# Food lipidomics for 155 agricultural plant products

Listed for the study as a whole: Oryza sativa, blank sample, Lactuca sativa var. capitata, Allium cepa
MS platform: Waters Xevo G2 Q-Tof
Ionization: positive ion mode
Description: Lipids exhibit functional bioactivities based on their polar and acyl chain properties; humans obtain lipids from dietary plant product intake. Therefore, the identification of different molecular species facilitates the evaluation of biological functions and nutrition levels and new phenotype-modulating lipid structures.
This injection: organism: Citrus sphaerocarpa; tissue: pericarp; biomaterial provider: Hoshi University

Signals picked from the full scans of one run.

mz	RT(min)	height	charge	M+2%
171.152	0.06	5.5e2	-	-
147.926	0.07	5.6e2	-	-
144.984	0.09	6.0e2	-	-
149.926	0.10	3.1e2	-	-
105.958	0.13	3.3e2	-	-
199.173	0.13	4.8e2	-	-
197.004	0.14	3.6e2	-	-
190.959	0.15	7.2e2	-	-
188.962	0.16	4.1e2	-	-
147.936	0.16	6.6e2	-	-
149.929	0.16	6.4e2	-	-
147.932	0.18	7.2e2	-	-
149.932	0.18	6.3e2	-	-
182.982	0.18	4.9e2	-	-
171.150	0.19	6.5e2	-	-
146.983	0.20	3.6e2	-	-
146.979	0.21	3.6e2	-	-
481.129	0.23	8.8e2	-	-
509.162	0.23	1.4e3	-	-
381.083	0.23	4.2e2	-	-
138.092	0.24	1.3e3	-	-
648.254	0.24	7.4e2	-	-
534.208	0.24	6.6e2	-	-
655.181	0.24	4.9e2	-	-
1145.303	0.24	4.2e2	-	-
452.147	0.27	1.4e3	-	-
131.051	0.27	1.4e3	-	-
130.087	0.27	9.7e2	-	-
786.240	0.27	9.4e2	-	-
698.200	0.27	8.3e2	-	-
417.124	0.27	5.1e2	-	-
177.055	0.30	1.1e3	-	-
476.228	0.30	1.1e3	-	-
393.204	0.30	8.4e2	-	-
447.127	0.30	7.8e2	-	-
417.118	0.30	7.1e2	-	-
165.056	0.34	1.0e3	-	-
564.266	0.34	9.0e2	-	-
419.192	0.34	7.9e2	-	-
479.112	0.34	4.3e2	-	-
